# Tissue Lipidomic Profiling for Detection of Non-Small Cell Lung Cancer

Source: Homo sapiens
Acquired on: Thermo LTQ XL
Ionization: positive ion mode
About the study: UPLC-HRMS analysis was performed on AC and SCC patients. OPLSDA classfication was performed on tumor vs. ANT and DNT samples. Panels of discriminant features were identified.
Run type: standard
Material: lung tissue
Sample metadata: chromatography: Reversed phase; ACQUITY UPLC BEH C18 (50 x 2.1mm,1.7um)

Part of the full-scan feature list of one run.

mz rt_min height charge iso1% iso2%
314.2688 5.40 8.5e4 - - -
291.2723 5.40 7.8e4 - - -
138.0550 5.42 1.7e5 - - -
145.0495 5.42 1.4e5 - - -
141.0658 5.42 1.2e5 - - -
683.6290 5.42 1.2e5 - - -
365.1294 5.42 1.1e5 - - -
750.5601 5.42 9.6e4 - - -
123.0807 5.42 7.0e4 - - -
198.1237 5.44 1.5e5 - - -
150.0913 5.44 1.2e5 - - -
157.1223 5.44 1.1e5 - - -
406.3011 5.44 1.0e5 - - -
150.0762 5.44 1.0e5 - - -
207.0724 5.44 9.4e4 - - -
135.0553 5.44 9.3e4 - - -
681.6137 5.44 8.6e4 - - -
1199.7732 5.46 2.6e5 - - -
173.0806 5.46 1.2e5 - - -
186.1852 5.46 1.1e5 - - -
168.1019 5.46 9.6e4 - - -
164.0819 5.48 1.2e5 - - -
365.0816 5.48 1.1e5 - - -
270.2426 5.48 1.1e5 - - -
195.1379 5.48 1.0e5 - - -
109.0764 5.48 9.3e4 - - -
761.6115 5.48 8.9e4 - - -
640.5872 5.50 1.7e5 - - -
436.3407 5.50 1.0e5 - - -
283.2630 5.52 1.4e5 - - -
571.1429 5.52 9.2e4 - - -
169.0971 5.52 8.9e4 - - -
116.0821 5.52 8.4e4 - - -
656.6185 5.54 2.3e5 1 43 -
127.0391 5.54 1.3e5 - - -
267.0950 5.54 1.3e5 - - -
312.3261 5.54 1.1e5 - - -
717.6109 5.54 1.1e5 - - -
306.1158 5.55 2.2e5 - - -
448.3033 5.55 1.2e5 - - -
361.3656 5.55 1.1e5 - - -
389.1232 5.55 1.1e5 - - -
227.2117 5.55 9.6e4 - - -
322.3187 5.55 8.6e4 - - -
424.2823 5.57 1.1e5 - - -
332.2196 5.57 1.1e5 - - -
394.3523 5.57 8.8e4 - - -
637.5513 5.59 2.4e5 1 44 -
659.5334 5.59 2.2e5 1 45 -
492.4776 5.59 1.6e5 - - -
473.2652 5.59 1.1e5 - - -
433.0900 5.59 1.1e5 - - -
111.0920 5.59 9.8e4 - - -
532.4700 5.61 4.1e5 1 42 -
510.4880 5.61 1.8e5 - - -
277.0498 5.61 1.4e5 - - -
759.5936 5.61 1.3e5 - - -
180.0866 5.61 1.2e5 - - -
458.2804 5.61 1.2e5 - - -
480.5503 5.61 1.1e5 - - -
411.1055 5.61 9.8e4 - - -
517.3112 5.61 9.5e4 - - -
151.0866 5.63 1.5e5 - - -
352.2459 5.63 1.4e5 - - -
556.4423 5.63 1.3e5 - - -
213.1596 5.63 1.1e5 - - -
445.4011 5.65 1.2e5 - - -
180.1018 5.65 1.1e5 - - -
116.0709 5.65 1.0e5 - - -
284.2278 5.67 1.2e5 - - -
762.1996 5.67 1.2e5 - - -
429.3403 5.67 1.0e5 - - -
564.3594 5.67 8.2e4 - - -
123.0806 5.67 8.1e4 - - -
156.1019 5.67 7.9e4 - - -
120.0559 5.67 7.8e4 - - -
760.1984 5.69 2.7e5 - - -
680.4244 5.69 1.2e5 - - -
684.2024 5.69 1.2e5 - - -
239.0889 5.69 9.2e4 - - -
156.1383 5.69 8.4e4 - - -
435.2954 5.71 2.2e5 - - -
167.1066 5.71 1.2e5 - - -
246.1012 5.71 9.5e4 - - -
380.3373 5.73 1.4e5 - - -
129.1024 5.73 1.3e5 - - -
734.5925 5.73 1.1e5 - - -
304.0243 5.73 1.0e5 - - -
166.0863 5.73 9.8e4 - - -
270.2425 5.73 9.0e4 - - -
350.2301 5.73 8.6e4 - - -
297.2618 5.75 1.3e5 - - -
141.1022 5.75 1.2e5 - - -
396.2590 5.75 1.1e5 - - -
548.1620 5.75 1.0e5 - - -
127.0867 5.75 9.4e4 - - -
230.1750 5.75 8.7e4 - - -
414.4304 5.75 8.6e4 - - -
828.6187 5.75 8.2e4 - - -
710.6479 5.77 2.8e5 - - -
